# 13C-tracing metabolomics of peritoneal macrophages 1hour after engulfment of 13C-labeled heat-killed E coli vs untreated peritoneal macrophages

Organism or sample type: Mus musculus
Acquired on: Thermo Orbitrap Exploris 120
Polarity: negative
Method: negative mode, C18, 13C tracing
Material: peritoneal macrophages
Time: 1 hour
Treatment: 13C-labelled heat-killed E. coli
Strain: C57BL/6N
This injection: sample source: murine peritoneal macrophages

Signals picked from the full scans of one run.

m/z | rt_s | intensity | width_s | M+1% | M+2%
527.450 | 136 | 2.5e5 | 2 | - | -
287.114 | 136 | 2.0e5 | 6 | - | -
169.087 | 136 | 1.7e5 | 4 | - | -
171.066 | 136 | 1.6e5 | 2 | - | -
251.096 | 136 | 1.4e5 | 1 | - | -
822.558 | 137 | 4.6e5 | 1 | - | -
749.508 | 137 | 4.0e5 | 1 | - | -
295.228 | 137 | 2.4e5 | 7 | - | -
842.981 | 137 | 2.4e5 | 7 | 64 | -
389.335 | 137 | 2.3e5 | 2 | - | -
332.174 | 137 | 2.2e5 | 5 | - | -
375.257 | 137 | 1.4e5 | 2 | - | -
80.917 | 137 | 1.0e6 | 40 | - | -
717.527 | 137 | 7.6e5 | 26 | - | -
812.546 | 137 | 7.5e5 | 24 | 58 | -
762.538 | 137 | 6.2e5 | 12 | - | -
426.188 | 137 | 5.7e5 | 6 | - | -
96.727 | 137 | 5.3e5 | 1 | - | -
355.285 | 137 | 4.9e5 | 2 | - | -
371.280 | 137 | 4.9e5 | 2 | - | -
677.449 | 137 | 2.6e5 | 13 | - | -
143.035 | 137 | 2.0e5 | 5 | - | -
722.513 | 137 | 8.1e5 | 12 | - | -
724.529 | 137 | 5.7e5 | 9 | 50 | -
846.621 | 137 | 2.8e5 | 9 | - | -
525.201 | 137 | 2.4e5 | 14 | - | -
411.312 | 137 | 2.3e5 | 3 | - | -
729.564 | 137 | 2.2e5 | 2 | - | -
872.694 | 137 | 2.2e5 | 9 | - | -
397.296 | 137 | 1.9e5 | 3 | - | -
87.617 | 137 | 1.8e5 | 10 | - | -
331.140 | 137 | 1.4e5 | 5 | - | -
787.532 | 137 | 8.7e5 | 15 | - | -
307.205 | 137 | 2.7e5 | 2 | - | -
145.051 | 137 | 2.5e5 | 35 | - | -
413.291 | 137 | 2.4e5 | 12 | - | -
92.726 | 137 | 1.8e5 | 5 | - | -
173.118 | 137 | 1.4e5 | 2 | - | -
233.155 | 138 | 9.7e5 | 1 | - | -
159.066 | 138 | 8.9e5 | 8 | - | -
751.548 | 138 | 7.3e5 | 6 | - | -
837.548 | 138 | 7.2e5 | 10 | - | -
627.539 | 138 | 6.6e5 | 2 | 60 | -
701.532 | 138 | 6.1e5 | 27 | - | -
299.259 | 138 | 6.0e5 | 2 | - | -
528.273 | 138 | 4.8e5 | 2 | - | -
763.589 | 138 | 4.2e5 | 4 | - | -
408.269 | 138 | 4.2e5 | 6 | - | -
781.503 | 138 | 4.2e5 | 2 | - | -
784.514 | 138 | 3.5e5 | 9 | - | -
603.448 | 138 | 3.4e5 | 1 | - | -
353.270 | 138 | 2.3e5 | 4 | - | -
714.508 | 138 | 2.1e5 | 3 | - | -
611.329 | 138 | 2.0e5 | 8 | - | -
688.492 | 138 | 2.0e5 | 6 | - | -
425.328 | 138 | 1.9e5 | 5 | - | -
368.193 | 138 | 1.8e5 | 6 | - | -
85.501 | 138 | 7.9e5 | 1 | - | -
491.360 | 138 | 6.2e5 | 2 | - | -
774.545 | 138 | 5.3e5 | 9 | - | -
85.612 | 138 | 2.7e5 | 1 | - | -
467.232 | 138 | 2.7e5 | 29 | - | -
839.563 | 138 | 2.5e5 | 16 | - | -
521.387 | 138 | 2.0e5 | 2 | - | -
424.274 | 138 | 1.8e5 | 5 | - | -
285.134 | 138 | 1.6e5 | 1 | - | -
699.516 | 138 | 1.6e5 | 2 | - | -
285.244 | 138 | 6.6e5 | 4 | - | -
391.290 | 138 | 4.5e5 | 19 | - | -
469.293 | 138 | 3.2e5 | 12 | - | -
590.268 | 138 | 1.4e5 | 2 | - | -
745.559 | 138 | 4.1e5 | 9 | - | -
401.140 | 138 | 1.9e5 | 2 | - | -
799.523 | 139 | 7.0e5 | 1 | 34 | -
809.557 | 139 | 3.5e5 | 2 | - | -
88.167 | 139 | 2.5e5 | 1 | - | -
451.325 | 139 | 1.8e5 | 2 | - | -
353.216 | 139 | 1.7e5 | 4 | - | -
365.272 | 139 | 1.5e5 | 4 | - | -
78.919 | 139 | 9.6e5 | 62 | - | -
602.482 | 139 | 5.4e5 | 2 | - | -
166.040 | 139 | 5.2e5 | 1 | - | -
505.375 | 139 | 4.9e5 | 2 | - | -
160.038 | 139 | 1.7e5 | 3 | - | -
194.049 | 139 | 1.7e5 | 5 | - | -
851.553 | 139 | 8.5e5 | 2 | 45 | -
423.074 | 139 | 4.6e5 | 1 | - | -
167.038 | 139 | 3.7e5 | 1 | - | -
149.010 | 139 | 3.6e5 | 1 | - | -
425.071 | 139 | 2.4e5 | 1 | - | -
309.153 | 139 | 2.4e5 | 8 | - | -
798.560 | 139 | 2.1e5 | 1 | - | -
94.060 | 139 | 2.1e5 | 2 | - | -
933.549 | 139 | 2.0e5 | 1 | - | -
261.985 | 139 | 1.5e5 | 2 | - | -
269.249 | 139 | 1.3e5 | 2 | - | -
919.444 | 139 | 9.0e5 | 1 | 59 | -
166.994 | 139 | 7.2e5 | 56 | - | -
204.881 | 139 | 6.4e5 | 1 | - | -
248.582 | 139 | 5.5e5 | 6 | - | -
91.727 | 139 | 5.1e5 | 1 | - | -
93.949 | 139 | 4.5e5 | 2 | - | -
837.578 | 139 | 4.0e5 | 1 | - | -
79.957 | 139 | 3.7e5 | 3 | - | -
205.132 | 139 | 3.1e5 | 1 | - | -
342.173 | 139 | 2.7e5 | 15 | - | -
748.569 | 139 | 2.2e5 | 5 | - | -
717.509 | 139 | 1.9e5 | 5 | - | -
758.576 | 139 | 1.6e5 | 4 | - | -
807.519 | 140 | 6.3e5 | 2 | 47 | -
723.497 | 140 | 3.7e5 | 2 | - | -
648.469 | 140 | 3.4e5 | 2 | - | -
344.175 | 140 | 2.5e5 | 11 | - | -
75.009 | 140 | 2.1e5 | 4 | - | -
789.528 | 140 | 2.0e5 | 3 | - | -
331.140 | 140 | 2.0e5 | 2 | - | -
767.522 | 140 | 1.7e5 | 6 | - | -
243.087 | 140 | 1.6e5 | 3 | - | -
406.263 | 140 | 1.4e5 | 3 | - | -
726.545 | 140 | 4.9e5 | 4 | 62 | -
397.254 | 140 | 3.2e5 | 4 | - | -
877.569 | 140 | 3.0e5 | 1 | - | -
95.952 | 140 | 1.9e5 | 3 | - | -
736.528 | 140 | 1.8e5 | 2 | - | -
345.155 | 140 | 1.7e5 | 1 | - | -
776.581 | 140 | 1.7e5 | 3 | - | -
229.072 | 140 | 1.4e5 | 3 | - | -
92.726 | 140 | 1.4e5 | 2 | - | -
718.530 | 140 | 3.1e5 | 2 | - | -
379.244 | 140 | 2.1e5 | 19 | - | -
229.108 | 140 | 2.0e5 | 7 | - | -
757.503 | 141 | 5.8e5 | 3 | - | -
723.517 | 141 | 3.6e5 | 40 | - | -
721.501 | 141 | 3.2e5 | 8 | - | -
586.532 | 141 | 2.2e5 | 3 | - | -
843.482 | 141 | 1.9e5 | 2 | - | -
561.438 | 141 | 1.4e5 | 4 | - | -
778.560 | 141 | 1.2e5 | 2 | - | -
752.556 | 141 | 2.0e5 | 6 | - | -
367.270 | 141 | 1.6e5 | 1 | - | -
211.170 | 141 | 3.0e5 | 3 | - | -
450.297 | 141 | 2.5e5 | 4 | - | -
767.543 | 141 | 2.2e5 | 2 | - | -
738.541 | 141 | 2.1e5 | 6 | - | -
763.539 | 141 | 1.8e5 | 4 | - | -
473.367 | 141 | 1.8e5 | 2 | - | -
385.296 | 141 | 1.8e5 | 4 | - | -
148.953 | 141 | 1.7e5 | 2 | - | -
314.168 | 141 | 1.7e5 | 5 | - | -
791.563 | 141 | 1.4e5 | 1 | - | -
843.595 | 141 | 1.1e5 | 2 | - | -
501.435 | 141 | 1.2e5 | 2 | - | -
332.676 | 142 | 1.6e5 | 2 | - | -
313.275 | 142 | 2.8e5 | 2 | - | -
866.592 | 142 | 1.6e5 | 2 | - | -
72.993 | 142 | 1.6e5 | 6 | - | -
217.108 | 142 | 1.4e5 | 4 | - | -
367.285 | 142 | 5.4e5 | 2 | - | -
873.575 | 142 | 4.0e5 | 1 | - | -
128.035 | 142 | 2.6e5 | 9 | - | -
215.056 | 142 | 2.1e5 | 6 | - | -
481.303 | 142 | 2.1e5 | 6 | - | -
259.082 | 142 | 1.6e5 | 2 | - | -
84.009 | 142 | 1.6e5 | 5 | - | -
747.498 | 142 | 1.5e5 | 3 | - | -
774.561 | 142 | 6.0e5 | 1 | - | -
88.614 | 142 | 4.9e5 | 1 | - | -
95.392 | 142 | 4.9e5 | 1 | - | -
876.582 | 142 | 4.3e5 | 2 | - | -
701.512 | 142 | 3.7e5 | 5 | 72 | -
198.881 | 142 | 3.4e5 | 1 | - | -
772.551 | 142 | 2.9e5 | 2 | - | -
824.574 | 142 | 2.0e5 | 1 | - | -
295.228 | 142 | 2.0e5 | 7 | - | -
713.495 | 142 | 1.9e5 | 3 | - | -
724.501 | 142 | 1.5e5 | 2 | - | -
118.918 | 143 | 9.7e5 | 10 | - | -
647.466 | 143 | 8.2e5 | 4 | - | -
366.218 | 143 | 6.3e5 | 5 | - | -
756.518 | 143 | 4.1e5 | 3 | 49 | -
878.573 | 143 | 3.5e5 | 1 | - | -
96.839 | 143 | 3.4e5 | 1 | - | -
249.078 | 143 | 3.1e5 | 3 | - | -
700.500 | 143 | 2.9e5 | 2 | - | -
770.544 | 143 | 2.3e5 | 1 | - | -
710.476 | 143 | 2.2e5 | 2 | - | -
742.511 | 143 | 2.0e5 | 3 | - | -
98.283 | 143 | 7.3e5 | 1 | - | -
783.519 | 143 | 3.8e5 | 2 | - | -
733.503 | 143 | 3.2e5 | 3 | - | -
133.992 | 143 | 2.5e5 | 21 | - | -
714.508 | 143 | 2.1e5 | 6 | - | -
695.466 | 143 | 2.1e5 | 6 | - | -
830.594 | 143 | 1.5e5 | 3 | - | -
301.129 | 143 | 1.4e5 | 4 | - | -
212.979 | 143 | 1.3e5 | 2 | - | -
899.588 | 143 | 3.4e5 | 1 | - | -
315.254 | 143 | 1.9e5 | 7 | - | -
791.523 | 143 | 1.7e5 | 2 | - | -
365.226 | 143 | 1.5e5 | 2 | - | -
